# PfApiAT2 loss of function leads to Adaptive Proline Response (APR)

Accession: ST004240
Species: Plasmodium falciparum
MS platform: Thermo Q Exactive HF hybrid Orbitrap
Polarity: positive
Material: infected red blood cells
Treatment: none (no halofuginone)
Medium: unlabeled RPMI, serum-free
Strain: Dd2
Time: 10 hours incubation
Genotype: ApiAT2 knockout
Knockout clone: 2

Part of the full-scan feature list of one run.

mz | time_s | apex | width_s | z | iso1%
74.096 | 626 | 1.7e7 | 1 | - | -
74.096 | 626 | 1.8e7 | 4 | - | -
130.159 | 626 | 7.0e6 | 66 | 1 | 1
146.165 | 626 | 5.0e6 | 20 | - | -
175.144 | 627 | 5.5e6 | 5 | - | -
158.027 | 628 | 8.1e6 | 2 | - | -
158.027 | 630 | 8.1e6 | 3 | - | -
198.124 | 630 | 4.9e6 | 5 | 1 | 10
146.165 | 634 | 2.5e7 | 1 | - | -
74.096 | 634 | 1.8e7 | 2 | 1 | 5
113.107 | 634 | 7.1e6 | 3 | 1 | 6
158.027 | 634 | 8.2e6 | 4 | - | -
74.096 | 636 | 1.6e7 | 1 | - | -
258.110 | 636 | 6.6e7 | 4 | 1 | 9
280.092 | 636 | 3.7e6 | 4 | 1 | 8
158.027 | 637 | 8.4e6 | 2 | - | -
146.165 | 638 | 2.9e8 | 2 | - | -
112.112 | 639 | 8.2e6 | 2 | - | -
146.165 | 640 | 4.3e8 | 2 | - | -
72.081 | 640 | 1.1e7 | 3 | - | -
129.139 | 640 | 4.3e7 | 10 | 1 | 7
112.112 | 640 | 1.0e7 | 2 | 1 | 8
147.162 | 640 | 5.0e6 | 10 | - | -
146.165 | 641 | 4.6e8 | 1 | 1 | 7
146.165 | 642 | 4.1e8 | 3 | - | -
112.112 | 642 | 1.0e7 | 5 | - | -
158.027 | 642 | 8.5e6 | 4 | - | -
74.096 | 643 | 1.4e7 | 3 | - | -
158.027 | 645 | 8.1e6 | 5 | - | -
130.159 | 647 | 4.9e6 | 7 | - | -
158.027 | 649 | 8.6e6 | 3 | - | -
74.096 | 650 | 1.8e7 | 2 | - | -
130.159 | 650 | 6.2e6 | 3 | - | -
72.081 | 650 | 6.2e6 | 2 | - | -
72.081 | 651 | 4.5e6 | 2 | - | -
112.112 | 651 | 4.0e6 | 2 | - | -
146.165 | 653 | 1.6e8 | 2 | 1 | 7
72.081 | 653 | 4.5e6 | 3 | - | -
74.096 | 653 | 1.7e7 | 3 | - | -
158.027 | 654 | 8.4e6 | 3 | - | -
146.165 | 654 | 1.5e8 | 1 | 1 | 8
158.027 | 656 | 7.9e6 | 2 | - | -
146.165 | 656 | 1.3e8 | 2 | - | -
74.096 | 657 | 1.6e7 | 4 | - | -
146.165 | 658 | 1.4e8 | 9 | 1 | 7
72.081 | 658 | 3.5e6 | 4 | - | -
158.027 | 658 | 8.6e6 | 3 | - | -
74.096 | 661 | 1.7e7 | 2 | - | -
246.181 | 661 | 4.6e6 | 4 | 1 | 13
72.081 | 661 | 3.5e6 | 2 | - | -
158.027 | 664 | 8.6e6 | 7 | - | -
74.096 | 665 | 1.7e7 | 11 | - | -
147.168 | 666 | 7.8e6 | 2 | - | -
147.168 | 670 | 7.7e6 | 3 | - | -
158.027 | 670 | 9.1e6 | 3 | - | -
74.096 | 672 | 1.3e7 | 2 | - | -
242.642 | 673 | 8.4e6 | 7 | - | -
184.073 | 673 | 2.9e8 | 15 | 1 | 6
367.139 | 673 | 1.1e7 | 9 | 1 | 10
206.055 | 673 | 1.1e7 | 16 | - | -
74.096 | 673 | 1.2e7 | 1 | - | -
147.168 | 674 | 5.1e6 | 1 | - | -
158.027 | 674 | 8.9e6 | 4 | - | -
146.165 | 675 | 7.3e7 | 6 | - | -
158.027 | 678 | 8.4e6 | 2 | - | -
146.165 | 682 | 7.1e7 | 27 | 1 | 8
158.027 | 683 | 9.1e6 | 4 | - | -
129.139 | 683 | 5.9e6 | 2 | - | -
74.096 | 685 | 1.6e7 | 7 | - | -
158.027 | 687 | 9.5e6 | 22 | - | -
189.159 | 687 | 1.1e8 | 6 | 1 | 9
74.096 | 694 | 1.6e7 | 5 | - | -
74.096 | 699 | 1.5e7 | 1 | - | -
179.128 | 700 | 3.5e7 | 6 | 2 | 19
357.249 | 700 | 1.8e7 | 6 | 1 | 18
74.096 | 700 | 1.7e7 | 3 | - | -
74.096 | 703 | 1.4e7 | 2 | - | -
74.096 | 704 | 1.6e7 | 2 | - | -
74.096 | 707 | 1.6e7 | 2 | - | -
129.139 | 707 | 6.0e6 | 2 | - | -
158.027 | 708 | 9.0e6 | 2 | - | -
74.096 | 709 | 1.8e7 | 2 | - | -
129.139 | 709 | 5.9e6 | 21 | - | -
147.168 | 709 | 4.7e6 | 7 | - | -
74.096 | 712 | 1.7e7 | 2 | - | -
158.027 | 712 | 8.7e6 | 10 | - | -
74.096 | 714 | 1.5e7 | 2 | - | -
146.165 | 715 | 5.3e7 | 3 | - | -
146.165 | 717 | 5.4e7 | 5 | - | -
185.128 | 717 | 1.0e7 | 6 | 2 | 18
369.249 | 717 | 5.2e6 | 6 | 1 | 18
74.096 | 721 | 1.5e7 | 1 | - | -
158.027 | 721 | 8.8e6 | 4 | - | -
146.165 | 723 | 5.1e7 | 2 | - | -
74.096 | 724 | 1.6e7 | 1 | - | -
146.165 | 726 | 5.5e7 | 2 | 1 | 8
74.096 | 726 | 1.7e7 | 3 | - | -
130.159 | 726 | 7.1e6 | 131 | - | -
146.165 | 727 | 4.9e7 | 2 | - | -
158.027 | 727 | 9.3e6 | 2 | - | -
158.027 | 729 | 9.1e6 | 5 | - | -
74.096 | 729 | 1.7e7 | 4 | - | -
147.168 | 730 | 4.1e6 | 8 | - | -
146.165 | 733 | 5.1e7 | 7 | - | -
158.027 | 733 | 9.0e6 | 2 | - | -
74.096 | 734 | 1.7e7 | 2 | 1 | 5
74.096 | 736 | 1.6e7 | 1 | - | -
129.139 | 736 | 4.2e6 | 2 | - | -
146.165 | 737 | 5.0e7 | 6 | - | -
158.027 | 739 | 8.8e6 | 7 | - | -
74.096 | 739 | 1.7e7 | 4 | - | -
158.027 | 743 | 8.8e6 | 6 | - | -
74.096 | 744 | 1.7e7 | 3 | - | -
146.165 | 746 | 4.7e7 | 6 | - | -
74.096 | 746 | 1.6e7 | 3 | 1 | 5
158.027 | 751 | 8.9e6 | 3 | - | -
74.096 | 753 | 1.6e7 | 3 | - | -
158.027 | 755 | 9.4e6 | 7 | - | -
147.168 | 755 | 3.5e6 | 4 | - | -
74.096 | 757 | 1.8e7 | 6 | - | -
146.165 | 758 | 4.6e7 | 6 | - | -
74.096 | 758 | 1.6e7 | 2 | - | -
158.027 | 760 | 8.5e6 | 1 | - | -
147.168 | 760 | 3.5e6 | 14 | - | -
74.096 | 761 | 1.6e7 | 2 | - | -
158.027 | 761 | 8.4e6 | 2 | - | -
74.096 | 765 | 1.6e7 | 3 | - | -
74.096 | 768 | 1.5e7 | 2 | - | -
158.027 | 769 | 8.6e6 | 7 | - | -
74.096 | 770 | 1.4e7 | 1 | - | -
74.096 | 771 | 1.5e7 | 3 | - | -
158.027 | 771 | 8.9e6 | 6 | - | -
74.096 | 775 | 1.5e7 | 5 | - | -
158.027 | 777 | 8.5e6 | 5 | - | -
74.096 | 777 | 1.5e7 | 1 | 1 | 4
74.096 | 779 | 1.6e7 | 3 | - | -
146.165 | 781 | 4.0e7 | 6 | - | -
74.096 | 785 | 1.6e7 | 6 | 1 | 0
146.165 | 786 | 3.8e7 | 9 | - | -
74.096 | 787 | 1.6e7 | 2 | - | -
74.096 | 790 | 1.5e7 | 2 | 1 | 5
74.096 | 791 | 1.6e7 | 1 | - | -
158.027 | 792 | 8.8e6 | 2 | - | -
146.165 | 793 | 3.7e7 | 2 | - | -
74.096 | 793 | 1.7e7 | 2 | - | -
146.165 | 795 | 3.7e7 | 2 | - | -
146.165 | 797 | 3.7e7 | 2 | - | -
158.027 | 797 | 9.0e6 | 6 | - | -
74.096 | 799 | 1.5e7 | 5 | - | -
146.165 | 800 | 3.3e7 | 3 | 1 | 8
146.165 | 801 | 3.6e7 | 2 | - | -
74.096 | 802 | 1.6e7 | 3 | - | -
74.096 | 803 | 1.8e7 | 1 | - | -
158.027 | 804 | 9.3e6 | 14 | - | -
214.089 | 804 | 6.6e7 | 495 | - | -
74.096 | 806 | 1.7e7 | 5 | - | -
74.096 | 808 | 1.6e7 | 3 | - | -
74.096 | 810 | 1.6e7 | 2 | - | -
74.096 | 816 | 1.6e7 | 2 | - | -
74.096 | 818 | 1.6e7 | 3 | - | -
74.096 | 820 | 1.6e7 | 1 | - | -
146.165 | 820 | 2.9e7 | 1 | - | -
74.096 | 822 | 1.6e7 | 3 | - | -
146.165 | 822 | 3.1e7 | 3 | - | -
146.165 | 825 | 3.0e7 | 5 | 1 | 8
74.096 | 825 | 1.6e7 | 1 | - | -
158.027 | 827 | 9.1e6 | 15 | - | -
74.096 | 827 | 1.5e7 | 1 | - | -
146.165 | 829 | 3.1e7 | 6 | - | -
187.225 | 829 | 1.2e7 | 454 | - | -
130.159 | 829 | 7.8e6 | 178 | - | -
74.096 | 830 | 1.6e7 | 4 | - | -
74.096 | 835 | 1.7e7 | 4 | - | -
158.027 | 835 | 8.7e6 | 1 | - | -
146.165 | 836 | 3.0e7 | 1 | - | -
186.222 | 839 | 9.4e7 | 454 | - | -
146.165 | 839 | 2.9e7 | 24 | - | -
74.096 | 840 | 1.5e7 | 2 | - | -
74.096 | 842 | 1.6e7 | 2 | - | -
158.027 | 842 | 9.1e6 | 8 | - | -
74.096 | 844 | 1.5e7 | 1 | - | -
74.096 | 844 | 1.3e7 | 1 | - | -
74.096 | 845 | 1.5e7 | 4 | - | -
158.027 | 846 | 8.9e6 | 5 | - | -
74.096 | 847 | 1.3e7 | 1 | - | -
74.096 | 849 | 1.6e7 | 3 | - | -
158.027 | 850 | 8.5e6 | 2 | - | -
74.096 | 852 | 1.4e7 | 1 | - | -
74.096 | 856 | 1.5e7 | 7 | - | -
74.096 | 859 | 1.4e7 | 2 | - | -
158.027 | 864 | 9.1e6 | 18 | - | -
146.165 | 865 | 2.5e7 | 8 | - | -
74.096 | 865 | 1.5e7 | 2 | - | -
74.096 | 869 | 1.6e7 | 2 | - | -
74.096 | 870 | 1.4e7 | 1 | - | -
74.096 | 873 | 1.6e7 | 4 | - | -
74.096 | 876 | 1.5e7 | 3 | - | -
74.096 | 880 | 1.5e7 | 5 | - | -
74.096 | 881 | 1.5e7 | 1 | 1 | 5
74.096 | 887 | 1.6e7 | 2 | 1 | 5
